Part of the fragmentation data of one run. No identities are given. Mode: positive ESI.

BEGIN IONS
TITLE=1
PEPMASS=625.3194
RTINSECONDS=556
121.060 29
137.054 41
265.139 32
351.966 35
393.967 66
413.972 40
455.989 34
475.998 36
477.990 37
540.007 186
541.008 29
558.010 71
622.029 999
623.034 217
END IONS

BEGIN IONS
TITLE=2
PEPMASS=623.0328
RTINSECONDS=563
121.059 134
123.038 159
221.117 143
237.106 171
323.146 168
351.959 155
393.972 251
415.980 206
475.993 293
477.985 339
540.008 903
541.009 251
558.019 406
623.028 999
END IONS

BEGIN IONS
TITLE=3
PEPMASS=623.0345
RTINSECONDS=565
123.038 215
197.075 121
237.113 121
325.171 123
351.956 126
393.973 225
413.971 177
455.987 240
475.997 242
477.990 320
540.007 835
541.020 118
558.026 287
623.032 999
END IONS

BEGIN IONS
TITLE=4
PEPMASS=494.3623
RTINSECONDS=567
84.076 48
98.981 41
109.098 29
123.039 63
155.009 53
165.050 30
322.349 999
323.351 315
324.354 35
340.357 229
341.367 43
420.326 85
476.349 32
494.357 91
END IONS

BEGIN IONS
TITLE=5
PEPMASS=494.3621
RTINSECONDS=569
84.076 39
98.980 26
155.007 68
322.348 999
323.351 260
324.357 33
340.359 225
341.361 55
420.325 32
476.352 30
494.359 54
END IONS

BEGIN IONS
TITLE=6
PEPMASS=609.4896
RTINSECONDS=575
123.037 999
123.080 525
137.050 520
155.012 341
169.087 350
184.068 345
193.086 497
223.095 364
253.107 488
275.125 511
305.141 382
309.128 373
353.155 368
367.168 350
END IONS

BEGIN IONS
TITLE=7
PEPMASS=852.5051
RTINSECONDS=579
123.038 60
126.051 42
138.053 230
139.056 34
168.064 183
184.072 999
186.073 52
204.085 107
205.091 44
264.270 259
265.271 42
282.285 61
366.141 116
807.995 43
END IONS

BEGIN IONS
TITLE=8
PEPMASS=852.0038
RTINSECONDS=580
123.039 52
138.052 300
168.064 180
181.082 45
184.072 999
185.076 41
186.075 83
204.087 256
264.270 282
282.275 52
366.142 137
367.142 39
630.612 38
808.003 94
END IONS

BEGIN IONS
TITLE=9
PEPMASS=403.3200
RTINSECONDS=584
97.060 49
98.983 94
113.057 51
155.007 64
401.162 49
401.297 67
403.319 999
END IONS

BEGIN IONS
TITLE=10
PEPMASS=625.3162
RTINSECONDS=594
121.060 37
123.039 106
137.055 46
269.133 39
413.979 38
415.971 39
455.989 77
475.995 42
477.992 156
540.004 148
541.013 66
558.018 95
622.031 999
623.030 184
END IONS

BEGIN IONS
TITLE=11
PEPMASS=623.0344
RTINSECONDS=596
123.039 215
137.056 128
193.081 162
331.953 143
365.189 125
393.971 162
415.968 118
455.989 183
475.995 113
477.993 467
540.007 999
541.006 153
558.019 239
623.033 661
END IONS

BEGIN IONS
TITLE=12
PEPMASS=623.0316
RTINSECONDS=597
123.038 161
125.016 120
295.112 121
309.134 125
323.144 152
353.954 155
393.968 142
413.974 139
415.972 128
455.988 355
477.991 420
540.005 999
558.015 331
623.032 900
END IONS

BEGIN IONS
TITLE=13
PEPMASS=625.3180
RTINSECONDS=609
123.038 83
137.055 56
193.083 50
209.077 49
237.110 53
239.091 71
331.951 59
393.971 70
477.989 69
540.010 240
541.015 65
558.018 74
622.030 999
623.033 328
END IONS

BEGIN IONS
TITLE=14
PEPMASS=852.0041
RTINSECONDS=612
124.996 28
126.052 33
138.054 169
168.065 103
184.072 999
185.076 50
186.077 27
204.086 55
264.268 118
265.269 23
282.278 25
366.141 83
630.625 32
808.001 57
END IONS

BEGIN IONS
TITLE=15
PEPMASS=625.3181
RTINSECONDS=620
123.039 129
137.059 50
165.051 43
181.082 72
195.097 57
255.122 50
323.149 51
351.959 46
393.966 71
455.984 46
477.994 80
540.003 132
622.030 999
623.034 275
END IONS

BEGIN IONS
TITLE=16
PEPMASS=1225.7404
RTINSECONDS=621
138.052 122
168.063 425
184.070 40
186.074 68
204.086 206
205.087 38
262.254 58
366.142 999
367.147 224
368.148 43
518.492 201
519.496 66
605.561 38
680.551 68
END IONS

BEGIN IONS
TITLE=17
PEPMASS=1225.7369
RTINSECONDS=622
138.051 124
168.062 298
169.070 33
184.074 35
204.086 200
262.252 114
366.140 999
367.142 127
500.486 40
501.480 33
518.493 238
519.497 117
605.545 61
680.547 59
END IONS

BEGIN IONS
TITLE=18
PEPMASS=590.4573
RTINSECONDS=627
86.092 100
104.104 711
123.038 218
124.997 219
166.058 102
181.025 286
184.072 644
193.083 103
237.108 87
240.099 356
253.143 136
293.135 126
329.150 111
590.457 999
END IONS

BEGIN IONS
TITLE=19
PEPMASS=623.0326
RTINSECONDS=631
123.039 304
209.080 179
267.119 142
331.951 148
351.962 154
367.171 134
393.975 149
413.977 160
415.982 149
455.983 197
477.994 205
540.006 999
558.013 295
623.029 845
END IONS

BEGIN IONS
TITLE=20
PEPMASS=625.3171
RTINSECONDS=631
123.037 129
137.053 58
177.090 48
181.080 51
223.094 68
289.940 63
331.952 68
455.988 65
475.997 87
477.997 85
540.007 193
558.024 46
622.029 999
623.030 220
END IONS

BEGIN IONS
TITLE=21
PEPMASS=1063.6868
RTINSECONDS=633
138.051 101
168.065 105
186.075 227
204.085 912
205.090 84
250.257 101
262.252 999
263.258 184
280.264 256
500.483 179
518.495 483
519.496 199
574.539 108
680.543 103
END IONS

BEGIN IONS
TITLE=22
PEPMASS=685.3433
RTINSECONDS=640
123.039 145
137.055 127
181.083 136
184.073 999
193.083 104
197.081 116
209.077 81
237.111 102
239.086 82
251.129 81
255.122 101
295.146 85
381.184 74
385.179 84
END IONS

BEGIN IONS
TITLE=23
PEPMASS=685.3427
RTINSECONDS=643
123.036 192
137.054 135
165.087 112
181.082 140
184.073 999
195.097 156
223.095 113
253.107 113
267.127 119
279.124 149
329.154 123
341.153 125
369.190 139
383.203 121
END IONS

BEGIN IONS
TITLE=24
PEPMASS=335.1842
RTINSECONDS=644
83.043 544
123.034 517
123.077 587
177.086 544
193.082 999
249.146 517
275.121 991
275.166 535
277.144 946
291.120 605
333.166 666
333.204 578
END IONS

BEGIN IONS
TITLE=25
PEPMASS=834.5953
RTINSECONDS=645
123.039 74
184.073 909
185.077 85
224.237 118
236.237 999
237.240 198
252.268 83
254.249 175
264.269 831
265.270 152
282.277 105
474.467 111
492.478 578
493.483 159
END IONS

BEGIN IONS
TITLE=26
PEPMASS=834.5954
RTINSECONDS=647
184.072 723
224.237 123
236.238 999
237.240 159
252.269 68
254.248 202
264.269 731
265.272 155
282.278 120
462.471 42
474.469 136
475.466 57
492.479 426
493.482 145
END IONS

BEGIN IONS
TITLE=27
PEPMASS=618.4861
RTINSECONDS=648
104.104 999
123.039 219
124.997 105
137.056 151
184.071 430
195.099 110
197.081 155
393.969 170
475.997 141
477.994 170
540.007 311
558.017 127
616.465 96
618.490 515
END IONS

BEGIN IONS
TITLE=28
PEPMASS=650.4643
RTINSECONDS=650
97.024 73
115.035 66
123.039 74
124.036 70
125.019 83
137.054 135
156.062 135
166.051 75
184.058 999
185.064 133
202.069 273
220.081 218
323.148 77
339.142 72
END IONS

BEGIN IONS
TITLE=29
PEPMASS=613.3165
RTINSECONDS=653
104.103 67
123.041 107
126.053 63
138.052 639
139.058 86
144.064 126
168.064 169
184.072 74
186.076 74
252.268 92
264.269 999
265.270 181
282.280 137
520.508 76
END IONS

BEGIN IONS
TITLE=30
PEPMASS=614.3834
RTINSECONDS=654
104.102 68
126.051 88
138.053 755
139.056 81
144.061 84
168.064 216
186.076 92
204.087 90
237.112 51
252.268 137
264.270 999
265.273 201
282.281 94
520.510 121
END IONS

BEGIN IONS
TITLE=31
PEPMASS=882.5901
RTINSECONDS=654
104.104 19
123.039 36
137.058 44
181.082 18
182.049 16
184.072 444
185.076 19
255.121 29
267.120 19
365.107 16
366.145 17
385.196 15
605.552 17
882.593 999
END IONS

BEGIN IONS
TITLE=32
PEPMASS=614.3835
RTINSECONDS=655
126.052 99
138.052 696
139.057 55
144.063 69
168.064 175
186.074 87
204.087 84
252.268 104
264.269 999
265.272 178
266.277 40
282.279 131
502.499 44
520.511 89
END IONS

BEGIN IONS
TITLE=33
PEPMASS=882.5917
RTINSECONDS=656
111.074 29
123.039 51
137.057 72
138.055 29
181.083 36
184.072 999
185.075 75
195.098 29
197.079 36
264.269 29
279.127 30
638.445 30
662.560 28
882.591 574
END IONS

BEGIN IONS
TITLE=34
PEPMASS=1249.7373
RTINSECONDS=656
168.063 48
184.073 187
606.517 39
697.519 44
1249.739 999
END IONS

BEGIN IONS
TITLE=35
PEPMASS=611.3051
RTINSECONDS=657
123.038 46
126.051 101
138.052 619
139.054 55
144.063 112
165.090 49
168.065 154
186.076 60
204.085 82
252.267 144
264.268 999
265.271 222
282.280 153
520.507 66
END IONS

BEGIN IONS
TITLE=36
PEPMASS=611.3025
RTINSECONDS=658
123.037 52
126.053 91
138.053 645
144.061 87
165.087 41
168.064 153
186.076 68
204.085 60
237.110 51
252.269 126
264.269 999
265.272 170
282.280 153
520.512 59
END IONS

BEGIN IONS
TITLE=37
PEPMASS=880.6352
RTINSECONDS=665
123.039 88
146.981 45
184.072 999
185.073 63
264.271 83
282.279 56
300.289 101
520.508 42
538.523 223
539.528 127
556.530 135
557.531 44
819.628 59
878.690 51
END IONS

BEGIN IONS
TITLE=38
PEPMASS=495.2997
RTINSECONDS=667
121.056 58
123.038 110
153.050 57
179.066 109
193.084 78
237.114 69
251.090 54
251.126 55
279.150 47
293.137 59
293.180 63
361.254 53
493.272 57
495.302 999
END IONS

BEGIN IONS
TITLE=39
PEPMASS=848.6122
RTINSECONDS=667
123.038 44
138.053 46
168.064 43
184.072 430
238.254 77
250.254 999
251.256 191
264.268 193
268.262 149
282.277 51
488.488 119
506.496 298
507.499 136
808.003 64
END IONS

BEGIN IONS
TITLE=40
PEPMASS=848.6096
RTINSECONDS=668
123.038 140
137.054 85
168.065 76
181.081 83
184.072 999
204.088 124
238.252 93
250.253 740
251.257 86
264.270 192
268.265 136
443.219 82
506.495 191
808.006 129
END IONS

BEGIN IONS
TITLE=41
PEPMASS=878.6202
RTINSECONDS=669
123.039 78
184.073 574
252.268 194
253.274 58
264.271 999
265.274 202
282.280 160
506.497 147
507.497 62
518.495 460
519.501 206
520.503 82
536.506 366
537.507 127
END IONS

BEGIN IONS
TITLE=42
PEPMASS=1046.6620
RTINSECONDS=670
123.039 78
184.071 86
540.477 46
723.540 66
884.614 75
1046.660 999
END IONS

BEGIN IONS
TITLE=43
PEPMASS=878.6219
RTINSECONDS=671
137.054 67
184.072 999
185.075 87
252.270 194
264.270 904
265.272 148
272.263 57
282.280 71
506.495 66
518.495 315
519.494 108
536.503 340
537.509 120
698.558 69
END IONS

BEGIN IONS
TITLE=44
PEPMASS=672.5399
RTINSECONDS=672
86.092 25
123.039 56
181.084 27
184.072 999
185.076 57
224.236 39
236.238 219
237.240 45
254.247 52
264.271 196
265.271 41
282.280 30
329.161 26
492.481 32
END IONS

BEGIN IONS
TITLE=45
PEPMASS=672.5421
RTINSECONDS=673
123.038 38
124.997 29
184.072 999
185.075 46
211.096 28
224.237 45
236.238 278
237.243 32
252.268 24
254.249 51
264.269 189
265.271 73
282.283 26
492.478 35
END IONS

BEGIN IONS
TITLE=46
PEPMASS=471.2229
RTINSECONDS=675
101.057 36
121.059 38
123.040 72
135.079 32
181.079 50
183.062 75
193.081 32
209.075 54
221.115 34
237.110 46
255.119 68
293.170 31
415.249 35
469.386 999
END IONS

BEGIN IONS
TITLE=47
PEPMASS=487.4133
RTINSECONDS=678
121.102 29
123.038 93
123.077 34
137.055 43
165.089 63
179.069 31
195.104 30
197.080 44
223.091 31
265.145 32
485.260 31
485.361 93
485.401 117
487.415 999
END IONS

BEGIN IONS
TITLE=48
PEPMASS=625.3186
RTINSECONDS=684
123.036 100
137.055 137
179.068 67
181.082 129
223.093 78
267.119 61
309.132 56
311.144 60
325.162 67
341.158 63
413.976 58
540.008 179
622.029 999
623.033 243
END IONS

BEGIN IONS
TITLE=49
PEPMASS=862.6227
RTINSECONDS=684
123.038 81
137.053 74
165.050 48
181.081 68
184.073 999
185.075 112
186.075 49
252.268 100
264.269 522
265.275 108
282.282 168
502.495 63
520.510 214
605.553 51
END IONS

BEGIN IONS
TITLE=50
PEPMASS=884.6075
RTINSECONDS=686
123.039 26
181.080 14
184.072 308
185.074 23
237.108 14
255.119 19
265.103 12
267.117 12
283.020 23
284.297 12
293.137 18
365.109 14
722.551 21
884.606 999
END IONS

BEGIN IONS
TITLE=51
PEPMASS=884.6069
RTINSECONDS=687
123.039 13
137.055 9
184.072 134
185.077 11
195.097 7
197.078 7
209.076 9
237.104 6
239.093 7
264.270 15
293.143 6
365.105 10
722.558 11
884.606 999
END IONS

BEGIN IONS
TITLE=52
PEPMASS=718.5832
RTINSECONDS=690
123.038 219
184.073 979
256.264 151
264.269 233
282.280 385
283.284 145
300.291 536
301.295 128
318.301 252
329.157 124
520.508 155
538.523 999
539.523 283
556.531 310
END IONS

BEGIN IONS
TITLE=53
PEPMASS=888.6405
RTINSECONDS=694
184.071 141
252.268 83
262.253 542
263.256 110
264.270 999
265.272 174
280.264 89
282.280 204
283.283 73
528.519 146
529.518 64
546.525 472
547.529 171
870.634 78
END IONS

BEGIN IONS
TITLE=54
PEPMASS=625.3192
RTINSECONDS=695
123.038 218
137.055 119
179.066 79
181.081 136
193.087 80
195.096 84
209.075 85
237.106 83
251.131 81
325.164 122
540.003 313
558.014 79
622.030 999
623.033 283
END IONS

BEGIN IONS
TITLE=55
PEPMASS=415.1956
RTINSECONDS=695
121.060 433
123.039 910
123.080 509
123.115 547
135.113 407
137.053 496
137.094 471
150.092 757
165.049 490
181.083 382
197.077 458
209.080 999
255.116 484
283.118 369
END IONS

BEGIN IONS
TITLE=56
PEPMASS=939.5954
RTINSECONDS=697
123.037 120
184.072 57
251.127 52
255.120 43
281.137 40
295.154 65
415.177 48
416.176 42
472.245 34
527.299 79
528.299 40
936.635 43
937.580 82
939.596 999
END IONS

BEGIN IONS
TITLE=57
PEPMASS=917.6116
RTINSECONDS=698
123.041 169
181.083 159
184.072 219
236.237 422
259.171 277
267.124 147
415.177 999
416.181 172
471.239 992
472.239 366
527.309 836
528.303 440
619.295 167
789.995 358
END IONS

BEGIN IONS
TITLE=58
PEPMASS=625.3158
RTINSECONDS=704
123.039 318
181.081 87
193.081 84
209.079 100
251.123 80
309.167 92
313.161 90
323.147 94
341.159 70
369.191 77
393.975 88
540.010 179
622.029 999
623.032 240
END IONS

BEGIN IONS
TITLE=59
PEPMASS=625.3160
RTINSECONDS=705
123.039 261
137.054 148
181.083 126
193.082 119
209.077 132
267.123 94
307.149 86
329.156 99
341.158 77
477.989 79
540.009 186
558.011 93
622.029 999
623.031 262
END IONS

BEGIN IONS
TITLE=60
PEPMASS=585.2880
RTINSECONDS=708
123.038 999
137.055 574
179.066 365
181.083 702
195.101 342
197.079 354
209.078 427
237.110 329
251.127 284
253.105 278
311.153 320
323.150 307
329.159 290
341.165 288
END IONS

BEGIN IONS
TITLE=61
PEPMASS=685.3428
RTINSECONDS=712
123.038 179
124.998 66
137.053 102
181.083 76
184.072 999
185.074 54
193.081 64
237.110 105
252.269 96
255.120 98
264.269 556
265.272 146
329.153 67
367.206 63
END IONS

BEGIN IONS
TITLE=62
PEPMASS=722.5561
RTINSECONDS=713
123.039 22
137.055 7
179.066 7
181.083 8
184.072 103
185.076 10
195.097 8
237.109 8
267.116 6
293.137 7
385.179 8
560.501 11
719.549 7
722.555 999
END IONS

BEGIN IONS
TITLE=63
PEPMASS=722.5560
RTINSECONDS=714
123.038 17
137.058 9
183.062 7
184.073 71
193.083 15
209.077 9
253.108 6
307.152 6
321.161 6
367.170 6
542.492 12
560.501 10
719.575 6
722.555 999
END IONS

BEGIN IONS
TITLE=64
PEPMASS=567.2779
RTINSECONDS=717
123.041 471
137.054 176
181.083 214
193.084 152
209.078 263
281.296 191
282.278 953
283.283 333
299.304 142
309.131 168
310.311 999
311.309 223
323.147 134
327.335 181
END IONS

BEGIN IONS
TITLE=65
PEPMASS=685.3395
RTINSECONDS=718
123.039 260
137.053 135
181.083 151
184.072 999
193.083 86
195.100 74
209.076 77
223.094 73
237.109 89
264.269 131
311.148 97
369.186 83
385.185 96
683.557 138
END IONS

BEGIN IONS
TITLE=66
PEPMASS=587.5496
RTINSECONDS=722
121.061 80
123.040 119
137.055 105
181.083 131
193.083 128
197.077 120
209.078 107
267.118 111
295.151 111
325.164 104
329.159 125
341.159 74
585.481 222
587.551 999
END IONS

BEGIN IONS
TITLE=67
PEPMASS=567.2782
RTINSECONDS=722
123.038 448
137.055 171
181.083 152
193.082 119
195.099 112
209.078 103
237.112 118
282.279 999
283.282 190
299.306 119
309.167 124
310.311 996
311.315 310
327.337 204
END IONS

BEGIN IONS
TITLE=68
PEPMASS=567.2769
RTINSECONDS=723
123.039 366
137.055 171
181.082 203
193.083 172
237.106 215
251.123 192
281.294 154
282.279 999
283.281 257
309.327 200
310.311 771
311.311 229
323.152 160
327.340 226
END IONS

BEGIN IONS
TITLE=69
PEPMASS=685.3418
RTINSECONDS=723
123.039 321
137.054 194
181.078 133
184.072 999
193.080 120
197.076 136
221.108 123
223.094 129
239.128 111
313.162 115
329.159 234
341.157 169
381.188 115
683.557 146
END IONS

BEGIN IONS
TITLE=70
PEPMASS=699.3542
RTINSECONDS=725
123.039 181
137.053 96
181.084 85
184.072 999
193.084 91
197.078 117
209.076 135
223.093 66
255.119 120
264.273 69
323.150 72
367.214 68
385.184 77
522.526 91
END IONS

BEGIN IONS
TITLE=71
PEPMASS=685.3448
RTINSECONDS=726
123.038 426
137.055 261
179.069 145
181.081 250
184.073 999
197.077 180
209.077 164
223.092 197
237.109 147
253.107 199
255.120 373
337.164 147
369.197 168
385.186 211
END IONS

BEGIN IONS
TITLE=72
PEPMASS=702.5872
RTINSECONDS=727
123.038 95
137.055 66
181.082 65
184.072 999
255.121 69
256.265 48
266.283 68
284.296 171
285.302 39
341.160 44
385.185 43
522.526 307
523.529 126
540.534 53
END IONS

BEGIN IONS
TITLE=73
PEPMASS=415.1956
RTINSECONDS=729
97.057 483
123.042 999
137.056 587
150.089 472
155.103 362
164.081 368
165.088 434
179.105 384
197.075 450
209.075 746
221.119 368
223.096 577
255.118 873
283.118 478
END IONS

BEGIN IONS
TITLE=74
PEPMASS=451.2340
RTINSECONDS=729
123.039 130
163.071 74
165.087 55
181.084 100
187.035 999
188.042 57
209.080 143
221.114 58
223.094 81
251.125 107
263.124 60
279.153 55
323.143 57
449.296 78
END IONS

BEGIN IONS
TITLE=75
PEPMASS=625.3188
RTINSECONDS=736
121.059 173
123.039 398
137.054 136
181.080 146
193.082 167
209.078 158
253.103 146
255.121 157
309.126 161
309.173 137
323.151 168
329.159 188
622.030 999
623.035 270
END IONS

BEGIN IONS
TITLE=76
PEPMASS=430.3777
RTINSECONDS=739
109.097 67
135.078 75
149.094 75
163.109 143
165.089 999
166.091 149
175.111 107
177.090 146
189.125 93
191.103 207
205.121 146
219.136 110
233.149 71
234.156 66
END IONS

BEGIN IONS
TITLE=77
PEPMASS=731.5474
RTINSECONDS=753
123.039 310
137.053 136
181.080 152
184.072 999
193.081 127
197.078 79
237.108 89
253.109 74
255.121 136
329.158 80
411.194 71
669.583 127
728.579 81
729.600 170
END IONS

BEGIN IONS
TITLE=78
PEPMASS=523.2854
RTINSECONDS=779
123.039 303
137.054 150
193.083 98
207.099 95
209.079 170
223.094 119
237.112 96
251.128 101
252.266 95
264.269 999
265.273 163
282.278 250
521.252 111
521.308 166
END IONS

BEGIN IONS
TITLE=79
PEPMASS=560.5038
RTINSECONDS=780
123.040 112
135.075 55
181.081 135
193.085 55
197.078 74
209.078 53
237.109 84
253.141 55
255.120 59
279.122 62
295.153 65
307.151 56
558.493 58
560.503 999
END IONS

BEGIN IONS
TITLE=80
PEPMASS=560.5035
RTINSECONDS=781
123.038 202
137.055 102
179.102 88
193.081 92
195.097 104
197.077 100
209.079 154
221.117 96
249.113 82
265.108 88
293.131 86
557.433 92
557.491 113
560.504 999
END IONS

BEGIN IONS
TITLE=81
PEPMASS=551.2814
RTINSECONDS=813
123.037 999
137.054 467
181.080 565
191.067 336
193.083 624
195.099 306
197.078 393
209.076 336
221.115 398
237.110 668
249.114 342
251.126 383
267.123 326
295.149 290
END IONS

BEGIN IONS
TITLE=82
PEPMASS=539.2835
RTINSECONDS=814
123.039 125
137.055 47
193.081 57
195.096 59
221.115 73
237.110 77
251.123 44
279.120 64
281.294 163
282.280 999
283.283 166
299.305 202
300.309 40
539.286 39
END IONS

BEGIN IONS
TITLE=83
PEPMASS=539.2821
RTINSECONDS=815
123.037 145
137.055 71
181.082 217
195.098 103
209.072 65
223.093 62
237.108 127
267.118 72
279.117 68
281.294 121
282.279 999
283.283 289
295.147 63
299.305 166
END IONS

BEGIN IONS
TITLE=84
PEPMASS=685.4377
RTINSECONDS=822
123.039 28
137.056 11
165.050 7
181.083 8
197.078 7
209.079 12
251.126 8
255.121 15
267.123 9
329.162 7
341.160 8
369.185 7
385.186 8
685.438 999
END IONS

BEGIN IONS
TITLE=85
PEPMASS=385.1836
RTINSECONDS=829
121.058 579
123.039 543
137.055 236
163.071 111
165.054 138
179.070 135
181.081 310
183.062 503
197.075 260
223.093 203
253.100 125
255.119 999
295.152 190
385.185 147
END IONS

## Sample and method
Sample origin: Homo sapiens
Mass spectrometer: maXis
Sample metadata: clinical group: cystic fibrosis; method: Bruker maXis Impact II, C18 reversed-phase LC-MS/MS; extract: ethyl acetate and methanol; material: sputum
Study: Longitudinal CF Sputum Samples
